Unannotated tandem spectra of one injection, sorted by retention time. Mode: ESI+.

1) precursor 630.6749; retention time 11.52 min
strong (>30%): 630.676
medium (5-30%): 226.954 438.289
weak (<5%): 115.081 157.126 158.969 175.137 389.253 402.264 409.271 409.772 424.271 433.272 447.298 454.294 460.305 467.311 468.305 489.326 490.308 518.348 519.338 525.348 541.350 548.359 554.376 569.385 570.368 576.383 583.395 605.396 621.416 628.413

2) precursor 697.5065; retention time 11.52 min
strong (>30%): 115.081 117.096 175.138 186.129 233.178 380.250 389.254 409.270 409.772 438.291 438.791 447.297 467.313 467.814 496.334 505.336 525.355 525.854 554.376 563.378 621.419 677.951 678.206 678.457 679.464 694.978 695.231 695.481 695.728
medium (5-30%): 157.128 313.201 371.245 496.834 583.393 678.708 695.967

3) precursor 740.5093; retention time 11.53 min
strong (>30%): 740.508
medium (5-30%): 431.284 438.289 460.304 489.322 496.332 737.499
weak (<5%): 99.086 117.095 175.137 373.238 375.238 380.248 389.253 402.261 409.267 431.785 433.279 438.793 447.293 467.311 467.811 491.322 505.337 518.343 525.350 547.364 549.362 563.376 607.407 621.417 665.445 679.462 720.826 721.165 723.488

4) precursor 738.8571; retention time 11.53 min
strong (>30%): 117.096 175.137 186.128 233.178 375.238 389.252 402.260 409.270 431.280 433.279 438.291 447.294 460.302 467.312 489.323 489.826 491.319 496.334 496.832 505.336 518.345 518.845 525.352 547.361 554.374 563.376 607.406 621.420 679.461 723.484 735.500 735.838 736.175 736.495 736.741 736.993

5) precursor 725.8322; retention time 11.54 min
strong (>30%): 706.152 706.486 725.834
medium (5-30%): 389.254 409.270 438.291 447.295 467.311 496.332 505.336 563.378 621.419 679.458 706.820 707.158 722.161
weak (<5%): 87.051 99.085 117.095 175.138 186.129 233.178 313.202 351.229 380.248 409.773 438.792 467.812 496.835 525.352 525.856 554.373 583.394 707.488 722.232 722.489

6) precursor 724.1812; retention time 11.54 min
strong (>30%): 706.152 706.487 720.827 721.162 721.496 721.831
medium (5-30%): 117.096 175.137 380.250 389.255 409.268 409.770 438.292 438.797 447.293 467.313 467.813 496.334 496.833 505.336 525.353 554.373 563.376 583.397 621.417 679.457 706.821 722.166 722.227 722.489
weak (<5%): 157.125 233.177 680.463 707.154 721.978

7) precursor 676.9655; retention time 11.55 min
strong (>30%): 99.085 115.079 117.097 175.135 380.247 388.245 389.245 409.267 432.278 439.284 447.292 467.309 475.306 497.326 519.338 526.342 534.350 541.347 555.367 555.863 563.369 583.390 613.407 623.395 635.430 656.444 674.445 674.702 674.950 675.201 675.444 676.962

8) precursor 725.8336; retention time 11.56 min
strong (>30%): 725.835
medium (5-30%): 380.249 389.254 409.270 438.292 447.293 467.311 496.334 525.354 563.376 679.461 706.154 706.487 706.822 707.157
weak (<5%): 87.049 117.096 157.108 175.138 186.129 233.179 313.202 351.228 371.242 409.771 438.792 467.813 496.832 505.338 525.855 554.374 583.394 612.418 621.421 680.469 722.165

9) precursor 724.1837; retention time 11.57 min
strong (>30%): 706.154 706.487 720.829 721.163 721.497 721.833
medium (5-30%): 117.096 157.126 175.137 186.129 233.179 351.230 371.243 380.250 389.255 409.271 409.772 438.291 438.793 447.295 467.310 467.815 496.336 496.836 505.337 525.353 525.851 554.378 563.377 621.419 679.465 680.464 706.820 722.168 722.234 722.487

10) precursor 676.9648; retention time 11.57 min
strong (>30%): 117.097 157.128 175.139 233.181 410.261 432.274 438.791 447.291 467.310 468.302 475.309 482.311 489.321 511.336 525.357 526.348 533.349 554.368 554.874 555.368 562.376 563.371 569.378 642.433 674.448 674.701 674.957 675.451 676.964

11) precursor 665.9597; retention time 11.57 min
strong (>30%): 117.096 133.091 158.968 226.955 409.275 417.267 424.272 438.290 467.315 496.329 533.346 663.445 663.695 663.947 664.206 665.960
medium (5-30%): 371.243 389.253 405.249 447.297 460.304 467.812 475.309 504.331 540.366 554.370 554.881 584.390 591.394 606.403 621.420 651.432 664.452

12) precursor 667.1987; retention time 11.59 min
strong (>30%): 667.198
medium (5-30%): 117.097 133.091 226.953 417.268 424.276 447.297 460.301 475.306 519.340 533.351 554.374 562.372 663.689 663.942 664.190
weak (<5%): 99.087 157.125 409.266 438.290 446.286 463.290 482.315 490.310 496.332 496.833 504.325 526.344 555.370 562.872 591.389

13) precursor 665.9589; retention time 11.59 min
strong (>30%): 117.096 226.955 409.272 446.294 467.313 504.329 663.443 663.691 663.944 665.957
medium (5-30%): 133.089 158.968 175.138 380.246 417.265 438.289 438.793 447.291 467.813 482.313 496.329 505.331 511.339 533.850 540.355 554.371 569.379 583.399 584.380 591.398 612.410 620.415 621.409 637.417

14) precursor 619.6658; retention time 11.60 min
strong (>30%): 619.665
medium (5-30%): 467.304 617.406
weak (<5%): 81.040 151.091 158.966 186.133 380.246 409.274 432.273 433.279 438.292 447.299 467.811 496.326 505.333 525.354 548.355 573.360 583.388 617.929

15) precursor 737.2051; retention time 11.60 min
strong (>30%): 117.096 157.127 175.137 186.128 351.228 373.239 375.237 380.250 389.253 402.260 409.270 431.283 431.784 433.280 438.291 447.294 460.304 460.805 467.311 467.812 489.326 491.320 496.331 505.336 518.345 525.356 547.365 549.362 563.376 576.385 605.407 607.402 621.420 665.445 679.460 723.487

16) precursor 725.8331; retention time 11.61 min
strong (>30%): 725.834
medium (5-30%): 409.269 438.290 447.294 467.310 496.330 505.335 525.352 621.418 679.461
weak (<5%): 117.096 157.110 157.125 175.137 186.129 233.178 313.203 331.212 351.228 371.245 380.248 380.749 389.252 409.768 438.793 467.813 496.833 525.853 554.374 554.874 563.377 583.393 680.464 706.150 706.486 706.821

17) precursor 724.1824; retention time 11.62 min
strong (>30%): 117.097 157.125 175.138 186.128 233.177 313.201 351.227 380.248 389.253 409.270 409.771 438.290 438.792 447.295 467.311 467.814 496.332 496.834 505.335 525.352 525.856 554.373 554.873 563.377 583.394 621.417 679.459 680.462 706.150 706.488 720.828 721.162 721.495
medium (5-30%): 331.213 371.243 380.750

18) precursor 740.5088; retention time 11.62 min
strong (>30%): 740.509
weak (<5%): 117.096 157.127 175.138 186.128 373.240 375.236 380.250 389.253 402.261 409.269 431.282 431.784 433.280 438.290 447.294 460.303 460.805 467.310 489.321 489.826 491.320 496.334 496.835 505.336 518.343 518.844 525.351 547.364 554.372 563.377 621.419 665.444 679.461 723.486 737.500

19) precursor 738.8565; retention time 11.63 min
strong (>30%): 117.096 157.127 175.138 186.128 373.239 375.238 380.249 389.253 402.261 409.270 431.280 433.280 438.291 447.293 460.306 460.804 467.311 489.323 491.320 496.331 496.831 505.336 518.343 525.353 547.364 549.361 563.376 607.404 621.418 665.445 679.462 723.488 736.493 736.738 736.988 737.240

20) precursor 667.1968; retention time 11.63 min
strong (>30%): 667.199
medium (5-30%): 438.290
weak (<5%): 117.096 133.091 175.136 226.954 380.252 381.238 389.255 409.265 417.260 439.283 446.287 447.292 453.299 467.309 482.315 496.327 504.330 505.338 511.336 518.344 525.354 533.346 540.361 554.375 583.393 613.410 663.942

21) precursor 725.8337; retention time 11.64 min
strong (>30%): 725.834
medium (5-30%): 409.270 438.291 447.294 467.312 496.332 505.338 621.419 679.460
weak (<5%): 99.086 117.096 157.109 157.127 175.138 186.129 233.178 351.229 371.244 380.250 380.750 389.253 409.772 438.792 467.813 496.834 525.353 525.854 554.374 554.875 563.377 583.397 583.898 622.423 680.465 706.151 706.487

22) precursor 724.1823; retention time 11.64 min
strong (>30%): 117.096 175.138 186.128 380.250 389.254 409.270 409.771 438.291 438.792 447.295 467.312 467.814 496.332 496.834 505.338 525.354 525.853 554.374 563.377 583.395 621.420 679.460 721.159
medium (5-30%): 157.109 157.126 215.149 233.179 313.201 351.231 448.299 506.339 554.880 622.423 680.465 706.489 720.830

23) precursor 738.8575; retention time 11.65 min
strong (>30%): 117.097 157.127 175.137 373.240 375.238 380.248 389.255 402.261 409.269 431.284 433.281 438.292 447.294 460.303 460.804 467.311 489.325 489.826 491.322 496.331 505.335 518.347 518.849 525.354 547.364 549.362 554.373 563.379 583.399 607.405 621.422 665.445 679.461 723.489 736.739 736.990

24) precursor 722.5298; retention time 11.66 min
strong (>30%): 117.096 175.138 186.128 233.179 351.228 380.249 389.253 409.269 409.772 438.290 438.793 447.294 467.311 467.814 496.333 496.835 505.335 525.352 525.856 554.374 563.379 583.394 621.418 679.460
medium (5-30%): 157.108 157.126 313.202 331.211 371.243 380.750 554.876 583.898 612.413 622.425 680.465 720.828

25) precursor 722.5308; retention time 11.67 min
strong (>30%): 117.096 175.137 186.129 233.179 351.229 380.250 389.253 409.270 409.771 438.291 438.793 447.295 467.311 467.814 496.333 496.834 505.336 525.353 525.857 554.375 563.377 583.396 621.420 679.460
medium (5-30%): 99.086 157.110 313.202 331.212 371.244 380.751 448.298 554.875 583.898 612.417 622.426 680.465

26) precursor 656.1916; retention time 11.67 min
strong (>30%): 656.192
weak (<5%): 89.067 117.096 157.127 361.218 373.240 380.247 388.251 389.247 409.271 417.269 424.272 439.285 446.295 453.293 468.306 489.323 490.312 496.337 504.331 511.338 519.337 525.354 526.847 540.361 547.365 548.363 554.371 583.393 606.402 653.188 653.429

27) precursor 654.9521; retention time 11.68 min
strong (>30%): 117.095 226.956 389.249 409.263 431.281 432.279 438.293 439.284 447.287 453.299 482.315 482.821 489.326 496.330 497.328 504.332 505.337 511.329 511.837 518.344 525.355 526.338 533.353 540.360 563.372 577.385 577.880 613.414 651.439 652.187 652.433 652.690 652.939

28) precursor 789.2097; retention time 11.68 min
strong (>30%): 789.209
medium (5-30%): 740.509
weak (<5%): 99.087 117.096 157.126 186.130 233.178 380.248 388.247 389.253 409.268 417.265 438.292 446.286 447.293 453.297 467.310 475.308 475.811 496.337 504.331 505.337 525.352 533.350 533.850 562.371 563.380 591.396 621.424 679.462 725.498 725.837 737.509 740.176 740.844 753.496

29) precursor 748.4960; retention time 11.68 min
strong (>30%): 725.499 725.834 726.167
medium (5-30%): 726.503 726.840 744.839 745.180 745.512 745.844
weak (<5%): 99.086 117.097 175.138 438.295 453.298 467.309 727.169 746.177

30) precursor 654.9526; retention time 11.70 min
strong (>30%): 115.080 117.096 226.956 402.266 409.274 424.282 431.283 432.278 438.292 439.284 446.281 453.298 467.307 482.319 489.325 504.328 505.332 511.336 518.346 519.339 525.354 540.354 554.368 563.365 569.374 577.370 583.395 613.915 651.437 652.432 652.682 652.942 653.435

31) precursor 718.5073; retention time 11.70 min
strong (>30%): 117.096 157.127 175.138 186.128 233.179 380.249 389.253 409.269 438.290 438.790 447.294 467.311 496.331 505.336 525.353 554.373 563.377 621.419 679.459 714.981 715.228
medium (5-30%): 99.086 108.091 115.081 157.109 313.203 331.214 351.228 371.244 409.769 448.299 467.813 496.836 525.856 583.396 680.459

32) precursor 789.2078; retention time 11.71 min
strong (>30%): 789.207
weak (<5%): 99.086 117.096 157.128 175.138 380.247 389.252 409.269 417.266 431.282 438.292 446.287 447.295 463.294 467.311 467.815 475.309 475.805 496.331 504.331 505.335 525.349 533.349 562.371 563.378 621.420 679.461 695.452 725.501 725.832 726.169 737.503 740.169 740.507 740.844 753.497

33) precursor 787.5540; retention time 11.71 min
strong (>30%): 87.050 99.084 115.080 117.095 157.127 175.137 186.128 233.177 388.249 409.268 417.268 438.288 446.287 447.292 467.309 475.304 475.809 496.333 504.336 505.336 525.350 533.349 562.370 563.379 591.389 620.413 637.419 679.466 695.455 725.836 737.502 740.175 740.508 740.848 753.500 784.530

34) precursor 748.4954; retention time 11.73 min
strong (>30%): 725.498 725.834 726.169 726.503
medium (5-30%): 726.840 727.171 744.845 745.180 745.516 745.852
weak (<5%): 726.074 746.178

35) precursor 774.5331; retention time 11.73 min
strong (>30%): 774.532
medium (5-30%): 725.501 725.834 726.168
weak (<5%): 117.097 175.137 273.190 380.247 389.253 395.256 409.271 424.276 438.291 447.292 453.293 453.798 467.310 482.315 482.816 496.332 505.334 511.335 525.353 525.854 540.361 554.372 563.378 569.379 569.883 598.400 621.419 679.458 709.473 726.499 737.502 767.510

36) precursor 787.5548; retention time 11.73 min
strong (>30%): 99.086 115.080 117.096 157.127 175.136 186.130 233.179 380.247 388.247 389.252 405.248 409.271 417.268 438.294 446.287 447.289 467.310 467.814 475.307 504.330 504.832 505.337 525.354 533.350 554.376 562.368 591.394 621.416 679.463 695.452 737.502 740.180 740.506 740.844 753.505 785.514

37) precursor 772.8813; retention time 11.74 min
strong (>30%): 438.291 453.296 482.318 725.498 725.834 726.169
medium (5-30%): 115.080 117.095 157.128 175.138 226.957 366.236 389.252 395.253 409.268 424.279 447.293 467.313 496.334 505.336 511.338 511.839 525.357 540.357 540.865 554.875 563.376 621.417 679.462 709.463 726.493 737.503 769.531 769.859 770.195 770.524

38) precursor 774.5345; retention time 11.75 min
strong (>30%): 774.535
medium (5-30%): 438.293 725.502 725.836 726.169 726.508
weak (<5%): 99.086 117.097 157.128 175.137 366.231 380.250 389.255 395.254 409.271 419.263 424.274 447.298 453.295 467.316 467.813 482.318 496.332 496.833 505.337 511.340 525.356 525.856 540.360 554.377 563.379 569.380 621.419 679.460 737.503 767.513

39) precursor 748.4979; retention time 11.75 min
strong (>30%): 725.502 725.835 726.169 726.507 745.182
medium (5-30%): 726.840 744.847 745.519 745.850 746.179
weak (<5%): 727.171

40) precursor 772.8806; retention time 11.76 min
strong (>30%): 117.097 175.138 438.289 453.298 467.311 679.461 709.468 725.504 725.836 726.171
medium (5-30%): 99.087 157.128 226.957 366.236 389.255 395.254 409.273 419.264 424.278 447.293 482.317 489.326 496.333 505.338 511.342 511.844 525.354 535.344 540.359 563.376 621.423 726.503 737.505 767.516 769.523 769.854

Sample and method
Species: Mus musculus
Instrument: impact
This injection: treatment: Trypanosoma cruzi infection (CL+Luc); time: day 64 post-infection; health: Chagas disease (infected); material: feces; infection phase: post; method: LC-MS C18 positive ESI, maXis Impact; extract: 50% methanol; latitude and longitude as deposited: 32.84 N, 117.26 W
Repository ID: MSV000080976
